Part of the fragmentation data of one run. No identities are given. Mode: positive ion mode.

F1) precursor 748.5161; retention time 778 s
[710.4248,100%]
[746.5395,77%]
[709.4224,77%]
[743.2182,65%]
[537.4268,54%]
[745.2028,45%]
[745.8882,45%]
[577.3705,43%]
[395.2530,43%]
[108.0907,42%]
[418.2831,42%]
[460.3235,41%]
[504.3365,40%]
[745.2725,39%]
[489.3637,36%]
[467.8372,35%]
[745.7953,34%]
[742.8873,31%]
[431.2886,29%]

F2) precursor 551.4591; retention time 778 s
[549.3178,100%]

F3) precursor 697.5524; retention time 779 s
[244.1693,100%]
[312.3042,62%]
[363.9426,57%]
[537.4146,57%]
[693.2128,55%]
[179.1288,54%]
[305.8735,48%]
[576.3989,47%]
[325.2190,46%]
[129.9910,43%]
[554.8709,40%]
[696.0010,36%]

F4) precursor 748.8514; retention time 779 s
[746.8593,100%]
[745.1869,83%]
[709.3954,78%]
[537.4084,69%]
[743.2437,55%]
[711.4294,54%]
[713.8011,50%]
[441.2568,47%]
[137.1144,47%]
[375.2469,44%]
[409.2697,44%]
[665.6248,44%]
[743.5174,43%]
[417.2702,41%]
[746.9204,41%]
[711.3934,39%]
[712.4065,34%]
[563.3807,34%]
[729.0357,33%]
[745.5027,31%]
[746.2048,31%]
[215.1459,30%]

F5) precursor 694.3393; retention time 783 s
[653.3656,100%]
[655.3630,33%]
[654.3700,27%]
[637.3370,15%]
[656.3737,13%]
[639.3381,8%]
[654.4549,7%]
[117.1050,7%]
[525.3907,7%]
[657.3749,7%]
[691.5109,6%]
[691.8517,6%]
[692.1805,6%]
[692.4749,4%]
[692.5387,4%]

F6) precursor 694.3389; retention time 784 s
[653.3678,100%]
[655.3675,67%]
[654.3730,46%]
[656.3713,31%]
[654.4543,12%]
[657.3713,7%]
[637.3348,7%]
[638.2438,6%]
[447.3092,6%]
[334.9163,6%]
[600.3032,6%]
[437.3124,5%]
[638.3348,5%]
[364.2770,5%]
[690.5115,5%]
[597.3118,4%]
[691.5662,4%]

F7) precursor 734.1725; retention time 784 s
[117.1029,100%]
[201.1501,73%]
[720.0641,71%]
[395.2859,60%]
[424.3420,59%]
[380.2776,58%]
[374.2705,57%]
[409.2943,57%]
[730.8806,49%]
[731.5562,42%]
[482.8490,41%]
[652.4726,38%]

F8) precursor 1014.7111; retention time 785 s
[1012.7765,100%]
[1011.2768,57%]
[1010.7623,52%]
[1011.7542,41%]
[1012.2888,35%]
[1012.2443,23%]
[133.0981,21%]
[978.7234,18%]
[428.2005,17%]
[795.5994,17%]
[1011.6033,16%]
[1011.4656,14%]
[563.4108,14%]

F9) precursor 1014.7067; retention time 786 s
[1012.7720,100%]
[1011.2350,96%]
[1010.7566,92%]
[1011.7647,92%]
[367.1891,54%]
[349.1512,48%]
[388.2086,46%]
[1012.3732,44%]
[1012.2676,40%]
[331.1464,30%]
[331.2416,28%]
[407.2438,28%]
[448.3444,26%]
[845.6328,24%]

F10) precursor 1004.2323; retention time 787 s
[356.0969,100%]
[355.0912,95%]
[1000.3647,61%]
[239.1121,56%]
[357.0890,48%]
[360.0459,39%]
[373.1132,37%]
[331.2235,34%]
[337.1551,34%]
[359.0553,34%]
[374.1164,34%]
[149.0580,33%]
[281.0687,33%]
[283.0662,33%]
[341.2854,33%]
[1000.3256,33%]
[378.1438,32%]
[429.1416,32%]
[372.1283,31%]
[273.7009,31%]
[648.0566,30%]
[357.1434,30%]

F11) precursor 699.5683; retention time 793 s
[245.1896,100%]
[433.2882,97%]
[115.0833,91%]
[163.0166,90%]
[563.4891,88%]
[625.1176,88%]
[302.7423,87%]
[467.3631,87%]
[286.8680,85%]
[379.2708,85%]
[383.2903,85%]
[420.2394,85%]
[697.0190,72%]
[696.4980,67%]
[696.1934,66%]

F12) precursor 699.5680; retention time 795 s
[273.1952,100%]
[311.2336,100%]
[267.2004,99%]
[400.3189,87%]
[129.9974,85%]
[697.2281,85%]
[697.3961,84%]
[175.1505,79%]
[574.9265,75%]
[697.5458,75%]
[545.4015,72%]
[697.6155,68%]
[697.1801,66%]

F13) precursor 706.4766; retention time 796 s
[380.2661,100%]
[704.0415,88%]
[704.2039,73%]
[101.0696,71%]
[306.2190,66%]
[186.1359,65%]
[704.5598,65%]
[467.3405,64%]
[704.7332,55%]
[703.5338,48%]
[702.6248,41%]
[703.6182,41%]
[699.8577,40%]

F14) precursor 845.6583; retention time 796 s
[842.9542,100%]
[843.2838,59%]
[843.6144,47%]
[842.7538,46%]
[843.9659,37%]

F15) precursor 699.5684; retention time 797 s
[467.3159,100%]
[525.3904,95%]
[265.1924,79%]
[696.4790,69%]
[629.9355,68%]
[697.9012,60%]
[438.3233,53%]
[697.0380,48%]
[409.7910,45%]
[563.4958,44%]

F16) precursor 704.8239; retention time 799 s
[701.6218,100%]
[700.6191,42%]
[702.6307,29%]
[235.1866,24%]
[389.2610,20%]
[526.3909,19%]
[339.7299,18%]
[700.8652,16%]
[313.2189,13%]
[621.4432,12%]
[701.5196,12%]

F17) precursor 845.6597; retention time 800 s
[843.1291,100%]
[649.7172,62%]
[842.9298,60%]
[843.2783,57%]
[843.6276,52%]
[842.6472,46%]

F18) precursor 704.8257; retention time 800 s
[701.6207,100%]
[702.5077,33%]
[700.8275,29%]
[323.9204,27%]
[364.3056,27%]
[267.1929,26%]
[698.8636,25%]
[467.3302,25%]
[232.7861,24%]
[626.1686,24%]
[563.4076,23%]
[380.2614,21%]
[438.2965,18%]
[700.6208,17%]
[621.4462,16%]

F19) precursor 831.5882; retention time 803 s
[828.6040,100%]
[828.9250,97%]
[829.6751,70%]
[719.5287,42%]
[720.5456,42%]
[244.1927,39%]
[828.2814,38%]
[331.2531,36%]
[828.1823,33%]
[337.1212,26%]
[829.9278,25%]
[829.2659,24%]
[391.3008,23%]

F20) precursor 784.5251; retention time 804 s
[782.5972,100%]
[647.5981,75%]
[782.9113,67%]
[781.5746,46%]
[177.1231,39%]
[371.2566,38%]
[562.9218,36%]
[778.8165,36%]
[780.5381,36%]
[381.7494,35%]
[577.9176,35%]
[648.5984,35%]
[215.1607,34%]
[323.2099,34%]
[383.9286,34%]
[599.4386,34%]
[525.3621,33%]
[525.9822,33%]
[563.4155,32%]
[780.8254,31%]
[117.1047,30%]
[122.1011,30%]

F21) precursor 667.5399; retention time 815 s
[664.5540,100%]
[664.4219,71%]

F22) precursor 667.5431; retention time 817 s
[565.4292,100%]
[665.4756,91%]

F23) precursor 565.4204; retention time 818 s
[310.3145,100%]
[281.2971,98%]
[311.3153,67%]
[562.4081,64%]
[282.2819,57%]
[283.2878,36%]
[309.3334,30%]
[563.3796,29%]

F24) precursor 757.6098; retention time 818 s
[755.1920,100%]
[754.8550,78%]
[755.5272,54%]
[755.8577,53%]
[754.5651,30%]
[691.5300,17%]
[262.2081,13%]
[437.2916,13%]
[754.9330,13%]
[622.4497,12%]
[175.1441,11%]
[754.7435,9%]

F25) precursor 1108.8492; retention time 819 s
[565.4359,100%]
[566.4397,48%]
[567.4355,13%]
[568.4356,7%]

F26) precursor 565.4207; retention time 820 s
[310.3187,100%]
[282.2860,60%]
[563.3669,35%]
[309.3296,34%]
[281.3074,17%]
[397.2581,16%]
[562.4139,16%]
[283.2940,14%]
[311.3233,13%]

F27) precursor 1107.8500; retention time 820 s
[565.4359,100%]
[566.4404,37%]
[567.4360,15%]

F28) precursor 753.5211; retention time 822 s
[517.3681,100%]
[254.2920,95%]
[629.5907,91%]
[129.9909,88%]
[710.3915,85%]
[711.3922,74%]
[495.3400,72%]
[565.4312,69%]
[751.5203,60%]

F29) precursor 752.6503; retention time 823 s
[709.3939,100%]
[712.3857,78%]
[710.3940,65%]
[678.4629,54%]
[533.9934,49%]
[267.1753,49%]
[393.2730,48%]
[750.4907,46%]
[111.1186,45%]
[129.9932,44%]
[155.1852,44%]
[750.7596,43%]
[750.9012,42%]
[335.2245,42%]
[159.1395,40%]
[595.4348,40%]
[438.3037,34%]
[750.2009,31%]
[711.3911,30%]
[749.5375,30%]

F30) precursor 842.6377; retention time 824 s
[279.0889,100%]
[839.5844,45%]
[673.4857,44%]
[674.4933,43%]
[733.4964,42%]
[786.6010,42%]
[785.6072,39%]
[280.0940,38%]
[235.1033,34%]
[311.8727,32%]
[336.2242,31%]
[99.0796,30%]
[357.7722,30%]
[453.7944,30%]
[189.0965,29%]
[840.6356,26%]
[207.1131,23%]
[297.0976,23%]
[734.5090,23%]
[217.0927,21%]
[723.9736,21%]

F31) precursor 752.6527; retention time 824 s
[709.4004,100%]
[712.3940,63%]
[496.3478,45%]
[710.3996,45%]
[485.4771,40%]
[743.4213,40%]
[238.8265,39%]
[539.3568,38%]
[344.9116,38%]
[558.0703,38%]
[129.9939,37%]
[711.3967,31%]
[233.1880,28%]
[647.5661,27%]

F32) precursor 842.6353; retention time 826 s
[785.6025,100%]
[279.0929,93%]
[733.5051,92%]
[207.1094,82%]
[786.6286,79%]
[621.3619,70%]
[561.3453,68%]
[189.0950,65%]
[297.1046,58%]
[235.1086,57%]
[233.0959,56%]
[305.1878,56%]
[217.0917,52%]
[674.4852,52%]
[476.8179,49%]
[838.8862,48%]
[622.3901,47%]
[99.0539,46%]
[465.8166,46%]
[730.5291,46%]
[787.6163,46%]
[734.5079,44%]

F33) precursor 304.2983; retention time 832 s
[212.2431,100%]
[213.2486,40%]
[91.0570,36%]
[279.2969,24%]
[302.0779,22%]

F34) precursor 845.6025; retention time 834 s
[279.0948,100%]
[785.6164,52%]
[673.4728,49%]
[842.6741,46%]
[786.6089,39%]
[843.6844,34%]
[207.1054,33%]
[205.0875,32%]
[280.0966,31%]
[561.3601,31%]
[261.0874,29%]
[562.3599,25%]
[517.3668,25%]
[78.0722,25%]
[775.2039,25%]
[235.1239,23%]
[842.9196,23%]
[431.3100,23%]
[306.2068,23%]
[251.1007,21%]
[787.6271,19%]
[189.0945,19%]

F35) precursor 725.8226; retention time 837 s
[129.9914,100%]
[723.8719,98%]
[718.1865,82%]
[685.4626,76%]
[723.5828,69%]
[621.4330,68%]
[686.4583,64%]
[619.5334,63%]
[723.4846,60%]
[325.2314,55%]
[186.1267,51%]
[233.1818,51%]
[206.1326,50%]
[322.3184,50%]
[363.9211,50%]
[479.8218,50%]
[689.2578,48%]
[722.7484,47%]
[724.1800,47%]
[554.8974,45%]
[722.5040,45%]
[607.3922,43%]

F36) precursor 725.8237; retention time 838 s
[724.2108,100%]
[723.8583,86%]
[686.4449,49%]
[723.2249,33%]
[442.3050,33%]
[620.5491,30%]
[722.5067,29%]
[663.4694,24%]
[619.5399,23%]

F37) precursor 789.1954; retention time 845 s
[787.5814,100%]
[787.2603,87%]
[128.1104,83%]
[787.6507,59%]
[787.0366,47%]
[727.1854,45%]
[457.3096,44%]
[785.5865,44%]
[787.4307,40%]
[765.4997,37%]
[785.9965,34%]
[786.5231,33%]
[311.3183,31%]
[496.3464,31%]
[785.4780,29%]

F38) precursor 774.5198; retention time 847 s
[772.5631,100%]
[265.9675,66%]
[700.0015,60%]
[409.9731,59%]
[772.8959,58%]
[495.8263,56%]
[768.9476,55%]
[726.5382,52%]
[770.5720,51%]
[540.3679,47%]
[766.8603,46%]
[129.9928,41%]
[755.5034,41%]
[771.6081,40%]
[184.0760,38%]
[772.6354,37%]
[771.5161,36%]
[772.4808,36%]

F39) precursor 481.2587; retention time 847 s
[479.2627,100%]
[479.3800,46%]
[343.9942,39%]
[478.3405,31%]

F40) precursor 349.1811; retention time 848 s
[347.3346,100%]
[347.1701,83%]
[320.2327,66%]

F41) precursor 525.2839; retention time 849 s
[523.2780,100%]
[523.6199,24%]
[324.1694,20%]

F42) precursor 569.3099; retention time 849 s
[226.9592,100%]
[294.9428,76%]
[362.9318,70%]
[567.3138,65%]
[481.2766,53%]
[265.9612,46%]
[566.7170,41%]
[567.2311,27%]

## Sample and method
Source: Tunicata
MS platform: Bruker Maxis qTOF
Preparation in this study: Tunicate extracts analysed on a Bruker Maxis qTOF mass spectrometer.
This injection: method: Bruker Maxis qTOF; material: tunicate extract; setting: South Africa marine collection
Study: South African Tunicate Collection
